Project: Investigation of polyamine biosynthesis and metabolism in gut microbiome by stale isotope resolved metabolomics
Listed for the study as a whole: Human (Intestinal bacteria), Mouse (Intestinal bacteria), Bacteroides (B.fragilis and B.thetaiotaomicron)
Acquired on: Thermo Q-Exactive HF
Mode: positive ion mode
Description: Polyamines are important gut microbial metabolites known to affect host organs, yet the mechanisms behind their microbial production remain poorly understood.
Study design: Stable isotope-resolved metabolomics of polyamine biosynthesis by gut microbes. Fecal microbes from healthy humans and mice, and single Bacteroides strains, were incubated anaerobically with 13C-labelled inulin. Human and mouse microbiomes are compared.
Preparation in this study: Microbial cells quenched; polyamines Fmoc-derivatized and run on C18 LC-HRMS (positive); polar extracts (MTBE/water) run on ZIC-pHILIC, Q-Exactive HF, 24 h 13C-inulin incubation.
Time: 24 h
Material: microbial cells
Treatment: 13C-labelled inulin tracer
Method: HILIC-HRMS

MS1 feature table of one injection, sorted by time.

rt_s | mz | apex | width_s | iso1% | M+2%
605 | 476.1607 | 2.2e5 | 8 | - | -
605 | 137.1324 | 2.1e5 | 7 | - | -
608 | 244.1289 | 4.7e5 | 12 | 15 | -
609 | 276.1664 | 1.2e6 | 12 | 12 | 9
609 | 399.1441 | 2.8e5 | 17 | - | -
609 | 148.0335 | 2.2e5 | 4 | - | -
611 | 148.0335 | 2.5e5 | 2 | - | -
611 | 270.1002 | 3.2e5 | 12 | - | -
612 | 192.0228 | 2.7e5 | 7 | - | -
612 | 193.0317 | 2.1e5 | 3 | - | -
612 | 362.2031 | 2.5e5 | 15 | - | -
613 | 148.0336 | 3.3e5 | 2 | 14 | -
613 | 134.0811 | 2.4e6 | 14 | - | -
613 | 104.0709 | 1.9e6 | 5 | - | -
613 | 116.0707 | 8.5e5 | 12 | - | -
613 | 158.1651 | 4.3e5 | 73 | - | -
613 | 210.0429 | 3.7e5 | 16 | - | -
613 | 193.0317 | 3.6e5 | 4 | - | -
613 | 152.0737 | 3.3e5 | 7 | - | -
613 | 98.9846 | 2.7e5 | 10 | - | -
613 | 103.1250 | 2.6e5 | 3 | - | -
615 | 173.0208 | 2.6e6 | 13 | - | -
615 | 151.9833 | 9.4e5 | 9 | - | -
615 | 146.1538 | 5.1e5 | 10 | - | -
615 | 122.0812 | 4.3e5 | 19 | - | -
615 | 258.1445 | 1.2e6 | 11 | 12 | -
615 | 205.0816 | 8.2e5 | 10 | - | -
615 | 237.0537 | 4.7e5 | 11 | - | -
615 | 360.1984 | 3.8e5 | 13 | - | -
615 | 214.0142 | 3.4e5 | 12 | - | -
615 | 332.1924 | 3.2e5 | 19 | - | -
615 | 347.1921 | 3.0e5 | 10 | - | -
615 | 231.0973 | 2.7e5 | 24 | - | -
615 | 102.1245 | 2.5e5 | 3 | - | -
616 | 80.0501 | 1.8e6 | 1 | - | -
616 | 275.1345 | 2.1e5 | 11 | - | -
618 | 194.0394 | 2.0e6 | 16 | - | -
618 | 195.0424 | 1.3e6 | 15 | - | -
618 | 194.0844 | 9.9e5 | 15 | 8 | -
618 | 192.0415 | 4.1e5 | 10 | - | -
618 | 193.0318 | 3.4e5 | 8 | - | -
618 | 175.0712 | 2.4e5 | 13 | - | -
618 | 192.0400 | 2.8e5 | 13 | - | -
623 | 80.0501 | 1.8e6 | 6 | - | -
623 | 151.9833 | 5.5e5 | 10 | - | -
623 | 205.1181 | 3.2e5 | 10 | - | -
623 | 192.0418 | 3.1e5 | 5 | - | -
624 | 206.0116 | 1.7e6 | 14 | 8 | 6
624 | 325.0427 | 4.0e5 | 15 | - | -
624 | 191.0662 | 2.8e5 | 17 | - | -
624 | 192.0241 | 2.5e5 | 7 | - | -
624 | 481.0546 | 6.1e5 | 11 | 14 | 17
624 | 375.1983 | 3.5e5 | 13 | 19 | 20
624 | 394.1847 | 2.7e5 | 9 | - | -
624 | 398.1982 | 2.0e5 | 9 | - | -
627 | 396.1914 | 2.1e5 | 23 | - | -
629 | 74.0971 | 2.7e6 | 10 | - | -
629 | 133.0859 | 1.7e6 | 2 | - | -
629 | 196.0095 | 1.5e6 | 16 | - | -
629 | 276.1187 | 1.4e6 | 24 | 13 | -
629 | 235.1197 | 1.3e6 | 11 | - | -
629 | 286.1506 | 8.3e5 | 9 | 12 | -
629 | 162.1591 | 8.0e5 | 13 | 9 | -
629 | 263.0127 | 7.3e5 | 18 | - | -
629 | 193.0099 | 7.0e5 | 13 | 8 | -
629 | 177.9989 | 5.8e5 | 12 | - | -
629 | 236.1229 | 4.8e5 | 9 | - | -
629 | 148.1718 | 4.3e5 | 38 | - | -
629 | 241.0437 | 2.9e5 | 9 | - | -
629 | 122.0271 | 2.3e5 | 18 | - | -
629 | 88.1125 | 2.1e5 | 3 | - | -
629 | 180.0865 | 6.3e5 | 13 | - | -
629 | 320.1449 | 2.9e5 | 15 | 18 | -
629 | 120.0113 | 2.8e5 | 9 | - | -
631 | 161.1558 | 2.0e6 | 11 | - | -
631 | 159.1491 | 1.9e6 | 11 | 16 | -
631 | 262.1508 | 1.2e6 | 12 | - | -
631 | 272.1350 | 6.8e5 | 10 | - | -
631 | 279.1459 | 4.1e5 | 12 | - | -
633 | 80.0501 | 1.9e6 | 5 | - | -
633 | 281.1526 | 2.2e5 | 11 | 22 | -
634 | 278.1425 | 5.3e5 | 12 | - | -
636 | 234.1446 | 1.0e6 | 13 | - | -
636 | 170.0116 | 8.1e5 | 11 | - | -
636 | 349.1715 | 2.4e5 | 12 | - | -
637 | 133.0859 | 1.1e6 | 10 | - | -
638 | 261.1555 | 9.2e5 | 13 | 12 | -
638 | 289.1616 | 8.9e5 | 15 | 14 | 19
638 | 277.0963 | 3.4e5 | 12 | 19 | -
639 | 80.0501 | 1.7e6 | 4 | - | -
641 | 80.0501 | 2.7e6 | 1 | - | -
641 | 74.0971 | 2.4e6 | 13 | - | -
641 | 106.0688 | 6.5e5 | 12 | - | -
641 | 89.0424 | 4.5e5 | 10 | - | -
642 | 146.1651 | 4.4e5 | 35 | - | -
642 | 202.1371 | 4.1e5 | 17 | 13 | -
642 | 319.1721 | 2.1e5 | 15 | - | -
642 | 262.1031 | 6.6e5 | 24 | - | -
642 | 275.1711 | 6.5e5 | 13 | 13 | -
642 | 235.0922 | 5.4e5 | 17 | - | -
642 | 258.1446 | 5.2e5 | 13 | 11 | 9
642 | 303.1773 | 5.1e5 | 13 | - | -
642 | 372.1874 | 3.1e5 | 11 | - | -
642 | 221.0766 | 2.1e5 | 26 | - | -
643 | 80.0501 | 2.0e6 | 2 | - | -
643 | 577.2460 | 2.8e5 | 13 | 19 | -
649 | 232.1402 | 1.5e6 | 10 | 12 | -
649 | 204.1342 | 1.2e6 | 16 | 11 | -
649 | 259.1707 | 4.1e5 | 14 | - | -
649 | 209.0589 | 2.7e5 | 19 | - | -
649 | 404.2137 | 3.3e5 | 15 | - | -
649 | 80.0501 | 2.4e6 | 9 | - | -
649 | 133.0859 | 1.3e6 | 11 | - | -
653 | 144.0113 | 5.5e5 | 5 | - | -
654 | 80.0501 | 2.5e6 | 2 | - | -
654 | 74.0971 | 2.3e6 | 18 | - | -
655 | 161.1284 | 1.4e6 | 12 | 8 | -
655 | 228.1705 | 8.9e5 | 15 | 13 | -
655 | 139.1117 | 7.1e5 | 13 | - | -
655 | 218.1246 | 6.6e5 | 9 | 12 | -
655 | 244.1290 | 5.6e5 | 10 | 12 | -
655 | 262.1396 | 4.6e5 | 19 | - | -
655 | 190.1185 | 4.3e5 | 9 | - | -
655 | 144.1019 | 3.7e5 | 13 | - | -
655 | 202.1311 | 3.5e5 | 13 | - | -
655 | 136.0617 | 3.1e5 | 17 | - | -
655 | 195.1128 | 2.1e5 | 13 | - | -
655 | 290.1456 | 2.1e5 | 10 | - | -
655 | 363.1870 | 2.0e5 | 10 | - | -
657 | 262.1506 | 5.0e5 | 8 | 12 | -
658 | 80.0501 | 2.0e6 | 4 | - | -
658 | 145.1334 | 1.2e6 | 10 | - | -
658 | 133.0859 | 1.2e6 | 9 | - | -
658 | 276.1552 | 9.0e5 | 22 | 11 | -
658 | 126.0009 | 5.5e5 | 10 | - | -
658 | 247.1398 | 4.5e5 | 11 | 12 | 17
658 | 128.1070 | 3.1e5 | 15 | - | -
658 | 148.1435 | 2.2e5 | 10 | - | -
658 | 144.0113 | 1.0e6 | 10 | - | -
658 | 147.1401 | 7.7e5 | 13 | - | -
658 | 219.1337 | 7.5e5 | 11 | 11 | -
658 | 250.1944 | 6.7e5 | 10 | - | -
658 | 428.0363 | 2.7e5 | 23 | 16 | -
659 | 249.1909 | 6.3e5 | 10 | - | -
659 | 304.1612 | 3.5e5 | 9 | - | -
659 | 248.1877 | 1.9e6 | 10 | - | -
659 | 251.1976 | 5.4e5 | 10 | - | -
659 | 213.1424 | 3.4e5 | 13 | - | -
659 | 252.2010 | 2.9e5 | 8 | - | -
659 | 253.2044 | 2.1e5 | 11 | - | -
662 | 329.0755 | 2.2e5 | 11 | - | -
662 | 340.0803 | 2.2e5 | 13 | - | -
662 | 136.0215 | 2.0e6 | 72 | - | -
662 | 188.0011 | 1.5e6 | 29 | - | -
662 | 324.0587 | 7.5e5 | 10 | 10 | 6
662 | 145.0191 | 4.9e5 | 13 | - | -
662 | 160.0062 | 2.9e5 | 10 | - | -
662 | 286.1506 | 2.8e5 | 10 | 11 | -
662 | 392.2872 | 2.5e5 | 11 | - | -
662 | 335.0634 | 2.2e5 | 12 | - | -
662 | 162.0218 | 2.1e5 | 16 | - | -
664 | 74.0971 | 1.4e6 | 3 | - | -
664 | 185.9888 | 4.5e5 | 10 | - | -
668 | 178.0167 | 1.7e6 | 11 | 6 | 4
668 | 132.0114 | 5.5e5 | 11 | - | -
669 | 235.0381 | 3.3e5 | 10 | - | -
672 | 145.1334 | 1.1e6 | 9 | - | -
674 | 226.1547 | 1.7e6 | 15 | 11 | -
674 | 208.0273 | 6.9e5 | 12 | - | -
674 | 60.0452 | 5.9e5 | 10 | - | -
674 | 372.1872 | 2.2e5 | 11 | 15 | -
674 | 74.0971 | 2.0e6 | 10 | - | -
674 | 76.0763 | 3.9e5 | 15 | - | -
677 | 272.1350 | 2.1e5 | 9 | - | -
679 | 235.9514 | 5.1e5 | 13 | - | -
679 | 88.0762 | 5.6e5 | 11 | - | -
679 | 250.9821 | 4.2e5 | 13 | - | -
684 | 60.0452 | 6.6e5 | 3 | - | -
689 | 80.0501 | 2.8e6 | 17 | - | -
689 | 74.0971 | 2.4e6 | 14 | - | -
689 | 139.1116 | 9.8e5 | 33 | - | -
689 | 60.0452 | 7.2e5 | 5 | - | -
689 | 102.0917 | 6.8e5 | 18 | - | -
689 | 102.1246 | 2.4e5 | 8 | - | -
690 | 432.0019 | 3.6e5 | 23 | - | -
692 | 88.0762 | 4.4e5 | 3 | - | -
693 | 80.0501 | 2.6e6 | 3 | - | -
694 | 219.0102 | 5.9e5 | 11 | - | -
698 | 205.1182 | 3.9e5 | 13 | 10 | -
698 | 136.0617 | 2.1e5 | 1 | - | -
698 | 675.2825 | 2.4e5 | 9 | 30 | -
699 | 80.0501 | 2.1e6 | 5 | - | -
699 | 136.0514 | 3.5e5 | 4 | - | -
701 | 136.0515 | 5.5e5 | 2 | - | -
703 | 137.0548 | 1.9e6 | 11 | 5 | -
703 | 177.0505 | 1.9e6 | 11 | 12 | -
703 | 136.0215 | 1.6e6 | 15 | - | -
703 | 134.0448 | 1.4e6 | 12 | 10 | -
703 | 179.0572 | 1.0e6 | 11 | - | -
703 | 139.1117 | 7.3e5 | 12 | - | -
